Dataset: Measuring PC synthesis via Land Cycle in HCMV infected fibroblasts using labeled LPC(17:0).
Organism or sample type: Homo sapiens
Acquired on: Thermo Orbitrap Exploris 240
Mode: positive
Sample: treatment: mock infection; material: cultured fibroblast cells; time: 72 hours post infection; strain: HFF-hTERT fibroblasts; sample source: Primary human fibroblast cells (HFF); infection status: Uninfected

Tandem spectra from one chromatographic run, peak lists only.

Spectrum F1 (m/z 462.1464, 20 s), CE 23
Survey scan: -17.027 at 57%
VS (50-100%): 228.9657
S (15-50%): 51.0107 227.1298 353.2036

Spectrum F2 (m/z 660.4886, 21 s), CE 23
VS (50-100%): 73.0776 118.8827 184.7973 192.1005 239.1513 247.1771 430.1664 436.9513 494.1321 633.5757

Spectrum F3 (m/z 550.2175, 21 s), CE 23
VS (50-100%): 202.0894 203.1488 203.9061 228.9725 468.7076

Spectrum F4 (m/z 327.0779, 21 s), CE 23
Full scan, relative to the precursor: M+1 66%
VS (50-100%): 228.9725 327.0782
S (15-50%): 50.0243 60.0858 65.8899 70.9955 107.9314 159.9096 206.1974 228.9566

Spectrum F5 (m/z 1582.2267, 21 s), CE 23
VS (50-100%): 228.9656
S (15-50%): 241.6194 481.8179 668.6928
M (4-15%): 158.9792 195.8251 312.4909 682.5125 915.3780 1087.1169

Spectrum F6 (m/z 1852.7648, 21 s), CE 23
VS (50-100%): 196.3667 201.3467 202.0892 387.4619 420.7928 816.6915 1086.9235 1457.9221

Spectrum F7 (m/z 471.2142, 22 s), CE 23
VS (50-100%): 471.2140
S (15-50%): 82.0837 107.1407 228.9660 303.6871 331.3743
M (4-15%): 108.1161 141.0199 262.0470

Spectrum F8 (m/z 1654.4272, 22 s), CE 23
VS (50-100%): 152.0018 191.5492 202.0892 212.7727 287.1611 624.2146 1216.5970 1329.9529 1334.7096 1613.5648

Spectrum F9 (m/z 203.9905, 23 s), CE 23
VS (50-100%): 203.9904
M (4-15%): 57.0577 99.8830 125.1265

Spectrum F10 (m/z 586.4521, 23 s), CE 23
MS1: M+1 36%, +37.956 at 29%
VS (50-100%): 86.0466 153.0352 204.0052 228.9601 415.6764

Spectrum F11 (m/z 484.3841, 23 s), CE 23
VS (50-100%): 83.8876 96.0915 123.0659 139.8203 145.9394 185.0559 281.9660 288.2302 382.6691 389.8202

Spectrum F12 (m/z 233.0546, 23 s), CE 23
VS (50-100%): 233.0546
S (15-50%): 83.8900 88.9781 202.0659
M (4-15%): 223.8835

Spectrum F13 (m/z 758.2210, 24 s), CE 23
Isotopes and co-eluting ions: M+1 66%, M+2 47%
VS (50-100%): 299.0616 415.0362 429.0888 503.1077
S (15-50%): 221.0840 239.0955 281.0511 355.0697 359.0275
M (4-15%): 202.0894

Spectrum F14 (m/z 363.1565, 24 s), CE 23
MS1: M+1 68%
VS (50-100%): 318.7922 363.1566
S (15-50%): 50.0719 66.9851 202.0659 204.2120 228.9626 354.9942

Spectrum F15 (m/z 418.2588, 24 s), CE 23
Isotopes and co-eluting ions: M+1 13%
VS (50-100%): 228.9590 228.9745
S (15-50%): 76.0281 88.0880 90.1114 199.8317 297.2275 298.2873 302.7769 408.1029

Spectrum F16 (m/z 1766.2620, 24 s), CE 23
VS (50-100%): 225.3129 235.8834 242.1557 282.0187 324.2544 810.6454 987.1376 1079.3002

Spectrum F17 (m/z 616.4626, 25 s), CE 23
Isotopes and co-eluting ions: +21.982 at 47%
VS (50-100%): 70.0033 84.0060 228.9627 228.9767 334.0247 371.2668 398.3537
S (15-50%): 177.8652 215.9916

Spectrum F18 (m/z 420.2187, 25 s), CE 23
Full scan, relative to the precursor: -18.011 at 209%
VS (50-100%): 51.8292 53.3863 104.6641 169.2193 202.5683 207.7064 212.0350 271.6460 359.5323 364.2458

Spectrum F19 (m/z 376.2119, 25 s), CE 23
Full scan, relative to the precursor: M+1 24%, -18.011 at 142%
VS (50-100%): 202.0894 228.9635
S (15-50%): 201.0689 235.1475 238.8587 246.7401 271.3246 306.9509

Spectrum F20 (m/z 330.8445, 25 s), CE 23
VS (50-100%): 136.9324 139.1210

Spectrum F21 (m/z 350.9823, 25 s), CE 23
VS (50-100%): 51.9315 97.9065 124.1219 224.1894 247.7415 295.2902

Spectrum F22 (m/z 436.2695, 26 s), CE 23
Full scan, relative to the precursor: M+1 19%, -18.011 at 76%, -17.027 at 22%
VS (50-100%): 67.0077 228.9656 284.2079 391.0551 406.8221
S (15-50%): 215.8390

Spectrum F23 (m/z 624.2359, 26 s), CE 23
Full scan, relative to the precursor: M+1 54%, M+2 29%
VS (50-100%): 95.0826 202.0893 279.9170 333.8808 425.4271 501.4429
S (15-50%): 541.1438

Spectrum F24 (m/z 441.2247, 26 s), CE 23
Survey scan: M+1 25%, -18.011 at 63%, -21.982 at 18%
VS (50-100%): 441.2245
M (4-15%): 162.0868
W (0-4%): 50.0073 52.9892 90.9822 91.0886 228.9624

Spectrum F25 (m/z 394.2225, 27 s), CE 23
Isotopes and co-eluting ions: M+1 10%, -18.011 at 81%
VS (50-100%): 228.9607
S (15-50%): 62.0256 64.8901 79.9411 297.2228 306.9668

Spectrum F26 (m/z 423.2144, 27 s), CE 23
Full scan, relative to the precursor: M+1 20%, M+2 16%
VS (50-100%): 423.2142
M (4-15%): 54.9014 102.9585 182.7995 194.9234 365.3384

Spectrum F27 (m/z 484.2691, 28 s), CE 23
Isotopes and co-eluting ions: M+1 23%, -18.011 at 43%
VS (50-100%): 202.0893 228.9688 484.2751
S (15-50%): 58.9718 111.9717 201.1777 226.9818 438.8297

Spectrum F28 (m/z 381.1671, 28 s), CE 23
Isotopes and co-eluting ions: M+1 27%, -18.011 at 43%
VS (50-100%): 381.1675
M (4-15%): 151.8974 228.9635 303.7158

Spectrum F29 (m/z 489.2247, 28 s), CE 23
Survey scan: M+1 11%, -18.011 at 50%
VS (50-100%): 489.2255
M (4-15%): 55.5989 57.6823 61.1397 97.7449 223.6038 265.5744

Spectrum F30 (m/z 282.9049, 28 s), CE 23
VS (50-100%): 59.0730 132.9601 169.7947 231.9102 241.1170 242.7597 281.2192

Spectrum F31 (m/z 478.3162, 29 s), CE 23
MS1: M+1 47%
VS (50-100%): 188.7746 218.2216 228.9640 280.9223 314.9193 331.7170

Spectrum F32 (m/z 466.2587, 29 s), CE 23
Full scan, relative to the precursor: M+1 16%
VS (50-100%): 228.9585 228.9744
S (15-50%): 73.9290 177.9535 291.7824

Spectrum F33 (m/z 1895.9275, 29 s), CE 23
VS (50-100%): 198.9274 202.0892 228.9628 308.4101 415.8782 423.9824 852.5330 1026.8740 1028.5664 1684.9393

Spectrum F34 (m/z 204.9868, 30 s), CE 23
VS (50-100%): 204.9868
S (15-50%): 88.9782
M (4-15%): 53.9115 78.9956 87.8656 130.9472 146.0827 202.0894

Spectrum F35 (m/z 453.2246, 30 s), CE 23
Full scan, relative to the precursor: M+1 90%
VS (50-100%): 202.0778 453.2269
S (15-50%): 141.0458 225.0865
M (4-15%): 99.9743 173.1147 397.0867

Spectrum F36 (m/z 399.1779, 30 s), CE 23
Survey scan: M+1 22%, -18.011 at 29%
VS (50-100%): 399.1778
M (4-15%): 202.0777
W (0-4%): 99.8543 110.0407 202.1154 203.0823 208.8393 237.9893 297.1429

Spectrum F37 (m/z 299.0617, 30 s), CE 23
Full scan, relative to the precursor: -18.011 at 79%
VS (50-100%): 202.0777
S (15-50%): 225.1268 282.9590
M (4-15%): 55.0338

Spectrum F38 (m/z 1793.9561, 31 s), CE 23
VS (50-100%): 202.0778
S (15-50%): 353.0346 454.3641 1070.9489 1135.9935 1210.1830
M (4-15%): 186.8955 253.6547 715.1570 1754.3593

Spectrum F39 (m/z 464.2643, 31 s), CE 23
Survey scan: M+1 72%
VS (50-100%): 202.0783
S (15-50%): 97.1227 145.8214 155.1059 323.3464 325.2668 403.1894
M (4-15%): 140.0647

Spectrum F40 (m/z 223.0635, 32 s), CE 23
VS (50-100%): 202.0778 223.0634
S (15-50%): 153.0161 211.1933 218.7563

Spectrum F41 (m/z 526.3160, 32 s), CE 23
VS (50-100%): 202.0779
S (15-50%): 73.0060 203.0857 228.9644 314.3600
M (4-15%): 106.0219 365.7803

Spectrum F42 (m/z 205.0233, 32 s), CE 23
VS (50-100%): 202.0778 205.0232
S (15-50%): 88.9783
M (4-15%): 49.0147 93.0315 97.1276 158.1089 181.8238 200.9310 203.0841

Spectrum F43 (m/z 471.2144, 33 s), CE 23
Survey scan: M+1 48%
VS (50-100%): 471.2140
S (15-50%): 202.0894
M (4-15%): 79.0552 199.1539 275.9383 340.0693

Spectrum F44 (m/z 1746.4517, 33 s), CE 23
VS (50-100%): 228.9657 238.2908 414.4716 694.7292 873.2295 885.0569 1491.3801 1670.3787
S (15-50%): 237.4083

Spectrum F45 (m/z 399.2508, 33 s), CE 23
VS (50-100%): 88.9783 202.0895 228.9653 238.9694
S (15-50%): 54.0775 136.1642

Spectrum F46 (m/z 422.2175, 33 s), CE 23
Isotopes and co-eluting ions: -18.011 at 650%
VS (50-100%): 91.0838 129.9859 169.0453 407.8401

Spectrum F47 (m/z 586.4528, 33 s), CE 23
VS (50-100%): 134.0317 173.9459 202.0894 228.9603 228.9728 387.1407 397.1152
S (15-50%): 211.8394 269.0039

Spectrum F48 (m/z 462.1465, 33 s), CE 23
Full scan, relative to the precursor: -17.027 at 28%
VS (50-100%): 228.9642
S (15-50%): 56.8454 65.5702 98.2318 117.4286 138.2074 180.4360 218.4339 245.5581 382.9163

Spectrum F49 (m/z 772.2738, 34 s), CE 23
VS (50-100%): 80.9479 228.9627 239.0961 472.1166 515.6825 530.8947 537.8884
S (15-50%): 96.9727 339.0981 522.2753

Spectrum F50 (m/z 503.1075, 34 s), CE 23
VS (50-100%): 299.0614 415.0350
S (15-50%): 131.1684 132.0976 145.0795 213.0861 281.0518 318.1470 344.9790 498.5090

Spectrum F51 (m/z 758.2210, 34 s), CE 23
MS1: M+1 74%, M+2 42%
VS (50-100%): 299.0614 429.0883 503.1071
S (15-50%): 221.0847 239.0953 281.0508 341.0186 355.0698 359.0284 415.0361

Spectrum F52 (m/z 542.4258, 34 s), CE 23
VS (50-100%): 144.0768 212.8275 228.9614 228.9739

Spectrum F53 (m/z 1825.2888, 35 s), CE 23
VS (50-100%): 160.2039 163.6685 190.1094 221.9659 222.6741 269.8518 314.6405 320.2747 1066.2925 1410.8342

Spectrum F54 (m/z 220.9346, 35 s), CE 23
VS (50-100%): 90.9768
S (15-50%): 60.8906 84.0659

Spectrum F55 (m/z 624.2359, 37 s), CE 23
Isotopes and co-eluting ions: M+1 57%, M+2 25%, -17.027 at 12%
VS (50-100%): 88.9783 117.9798 173.1901 228.9712 540.4460

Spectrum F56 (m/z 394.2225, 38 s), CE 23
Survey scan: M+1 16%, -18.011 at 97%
VS (50-100%): 228.9577 228.9727 231.7583
S (15-50%): 75.0823 88.9781 117.0260

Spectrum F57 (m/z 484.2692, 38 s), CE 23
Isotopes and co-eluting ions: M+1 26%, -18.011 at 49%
VS (50-100%): 484.2739
S (15-50%): 67.0075 81.0485 217.0779 228.9581 228.9704 249.9427 258.7095 314.9189 447.7087

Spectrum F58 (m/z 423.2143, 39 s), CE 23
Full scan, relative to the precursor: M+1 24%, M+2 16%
VS (50-100%): 423.2138
M (4-15%): 70.3135 94.7641 101.3910 195.9469 206.2776 395.5547 407.7258

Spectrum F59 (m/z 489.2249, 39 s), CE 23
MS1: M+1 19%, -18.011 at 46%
VS (50-100%): 489.2253
M (4-15%): 54.8906 85.0212 202.0895 228.9606 228.9730 391.7907 478.1773

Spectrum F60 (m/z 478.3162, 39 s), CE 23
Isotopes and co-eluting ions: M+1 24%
VS (50-100%): 101.9343 218.7872 221.7552 252.8617 301.7867

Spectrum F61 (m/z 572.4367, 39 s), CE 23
VS (50-100%): 62.2239 86.8248 94.7344 97.2548 100.5948 104.0936 158.3491 188.8883 277.4906 445.4660

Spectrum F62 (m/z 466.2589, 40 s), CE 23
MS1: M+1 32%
VS (50-100%): 58.0637 71.0388 78.9343 90.9771 140.1434

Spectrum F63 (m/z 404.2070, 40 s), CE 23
VS (50-100%): 79.9413 83.0911 107.8876 163.0240 228.9700 311.2501 359.8607 362.0146

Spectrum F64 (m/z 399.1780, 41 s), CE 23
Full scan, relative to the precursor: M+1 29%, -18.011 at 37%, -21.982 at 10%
VS (50-100%): 399.1775
W (0-4%): 83.9315 161.1690 164.8949 228.9706 346.7169 393.3554

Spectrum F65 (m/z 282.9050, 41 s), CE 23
VS (50-100%): 59.0194 60.0725 96.8931 207.9415 240.0260

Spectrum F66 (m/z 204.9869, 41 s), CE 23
VS (50-100%): 204.9871
S (15-50%): 88.9783

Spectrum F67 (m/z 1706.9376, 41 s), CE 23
VS (50-100%): 180.0080 202.0894 289.7367 302.1487 302.1753 381.1148 544.7205 1230.9874 1493.7250

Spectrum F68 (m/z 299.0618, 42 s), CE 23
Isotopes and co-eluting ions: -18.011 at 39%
VS (50-100%): 129.8549 225.1270 228.9704 299.0629

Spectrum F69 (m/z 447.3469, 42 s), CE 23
VS (50-100%): 50.0341 81.9640 104.1121 202.0894 214.0548 281.2015 336.7584
S (15-50%): 74.8886

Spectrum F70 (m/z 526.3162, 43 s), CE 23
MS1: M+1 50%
VS (50-100%): 83.9278 84.8679 127.0199 228.9637 333.4130

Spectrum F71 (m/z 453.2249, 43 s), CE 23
VS (50-100%): 453.2244
S (15-50%): 182.1096 186.8937 188.1834 210.7728 228.9629 290.2923

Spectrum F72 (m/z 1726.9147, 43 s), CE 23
VS (50-100%): 202.0894 257.7300 327.8169 401.1198 504.7830 580.2343 580.3064 587.9725 1441.5864

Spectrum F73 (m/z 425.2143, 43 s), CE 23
VS (50-100%): 425.2159
S (15-50%): 51.0667 113.0586 153.0967 215.8050 219.0381 228.9713 400.2359

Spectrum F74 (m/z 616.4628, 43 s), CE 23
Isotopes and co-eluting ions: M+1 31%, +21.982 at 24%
VS (50-100%): 153.1982 159.9825 183.1201 228.9617 229.8009 234.1018 280.0617 341.1400 514.1080 572.4024

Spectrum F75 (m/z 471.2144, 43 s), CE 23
VS (50-100%): 471.2148
S (15-50%): 60.0546 79.8931 202.0894 314.7437 405.2146
M (4-15%): 87.0354 303.7471 336.6826 453.2357

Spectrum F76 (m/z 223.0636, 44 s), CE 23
VS (50-100%): 223.0634
M (4-15%): 87.0028 165.0024 188.0182

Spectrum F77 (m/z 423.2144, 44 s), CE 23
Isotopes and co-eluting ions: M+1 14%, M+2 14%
VS (50-100%): 228.9598
S (15-50%): 70.9559 95.0714 111.9407 169.9950 414.9313

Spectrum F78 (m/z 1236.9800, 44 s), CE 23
VS (50-100%): 223.8934 228.9595 228.9713 267.8080 345.9918 407.1272 479.2094 582.2776 1062.8534 1219.3611

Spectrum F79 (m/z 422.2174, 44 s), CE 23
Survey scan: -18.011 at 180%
VS (50-100%): 51.7902 52.0678 59.7865 85.3345 121.8078 214.2857 238.1168

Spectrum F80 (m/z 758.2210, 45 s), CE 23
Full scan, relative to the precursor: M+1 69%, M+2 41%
VS (50-100%): 299.0618 429.0888
S (15-50%): 221.0847 239.0943 281.0513 355.0695 359.0278 415.0356 503.1073
M (4-15%): 225.0440

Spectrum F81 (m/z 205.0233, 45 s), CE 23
VS (50-100%): 205.0231
S (15-50%): 88.9783 202.0895
M (4-15%): 95.9212

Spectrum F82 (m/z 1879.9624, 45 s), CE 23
VS (50-100%): 202.0782
S (15-50%): 167.7509 169.1134 175.7135 203.0831 272.3609 394.5423 641.6768 834.7393 1794.1174

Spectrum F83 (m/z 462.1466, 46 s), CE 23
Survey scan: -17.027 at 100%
VS (50-100%): 202.0780
S (15-50%): 90.1081 116.0700 176.8104 371.3940

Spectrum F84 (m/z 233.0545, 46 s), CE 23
VS (50-100%): 202.0779 233.0549
S (15-50%): 142.9760 177.9524 203.0848

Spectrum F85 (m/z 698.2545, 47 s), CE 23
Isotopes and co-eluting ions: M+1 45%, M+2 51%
VS (50-100%): 202.0777
S (15-50%): 88.9782 119.1011 228.9676 239.0965 278.7066 299.0618 369.1220 399.2699 557.2772

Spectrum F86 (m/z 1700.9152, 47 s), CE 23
VS (50-100%): 202.0780
S (15-50%): 173.2605 179.8041 245.1436 606.8079 811.2573 926.6022 980.2152 1186.3398 1388.0503

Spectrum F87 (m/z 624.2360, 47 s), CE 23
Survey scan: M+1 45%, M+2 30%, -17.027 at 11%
VS (50-100%): 202.0775
S (15-50%): 129.0895 199.0847 228.9603 343.3823 602.9557

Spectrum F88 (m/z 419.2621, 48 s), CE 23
VS (50-100%): 202.0781
S (15-50%): 152.0122 156.8116 182.2074 193.1664 203.0831 210.1140 395.0829 398.9422

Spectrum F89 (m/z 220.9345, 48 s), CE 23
VS (50-100%): 90.9768 202.0777
S (15-50%): 83.9848
M (4-15%): 161.0964 181.9595 203.0820 217.2457

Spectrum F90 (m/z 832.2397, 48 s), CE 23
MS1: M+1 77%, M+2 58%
VS (50-100%): 355.0701
S (15-50%): 299.0622 415.0351 429.0882
M (4-15%): 149.0451 239.0957 281.0513 295.1044 394.4431 503.1060

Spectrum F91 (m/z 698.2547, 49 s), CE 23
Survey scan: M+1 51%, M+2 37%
VS (50-100%): 79.0198 80.9482 110.1169 132.0805 154.9234 262.8036 280.9526 436.9626

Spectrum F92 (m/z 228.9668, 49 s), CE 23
VS (50-100%): 93.9656 124.0835 181.9800 228.9628

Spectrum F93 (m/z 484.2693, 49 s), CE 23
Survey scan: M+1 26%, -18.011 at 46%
VS (50-100%): 484.2748
S (15-50%): 81.0888 174.0487 228.9640 285.8219 366.8683 411.4050 435.2282

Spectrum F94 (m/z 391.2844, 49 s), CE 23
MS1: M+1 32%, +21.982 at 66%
VS (50-100%): 65.3246 77.6242 81.1652 94.4062 99.4332 100.8553 115.3093 226.3188 241.4700 380.3216

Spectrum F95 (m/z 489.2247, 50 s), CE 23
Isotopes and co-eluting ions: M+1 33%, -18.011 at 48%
VS (50-100%): 489.2245
M (4-15%): 71.9334 94.9948 103.1126 228.9640 418.9944

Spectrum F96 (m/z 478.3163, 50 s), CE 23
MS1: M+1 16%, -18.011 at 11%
VS (50-100%): 55.9150 59.0238 75.0768 228.9601 252.1903 263.0732

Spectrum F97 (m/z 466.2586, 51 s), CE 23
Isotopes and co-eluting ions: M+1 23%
VS (50-100%): 228.9627
S (15-50%): 52.9294 63.9933 88.9783

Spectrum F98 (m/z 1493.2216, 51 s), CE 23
VS (50-100%): 205.0896 212.2612 472.3576 730.1166 820.5383 828.1021 903.6227 913.5143

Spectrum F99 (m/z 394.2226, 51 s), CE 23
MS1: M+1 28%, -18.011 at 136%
VS (50-100%): 116.8637 184.0013 228.9590 228.9721

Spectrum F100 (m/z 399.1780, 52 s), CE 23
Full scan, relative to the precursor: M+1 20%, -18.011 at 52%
VS (50-100%): 399.1776
W (0-4%): 54.9263 57.0185 58.0703 89.0285 120.1288 153.0866 197.7735 228.9696 270.7344
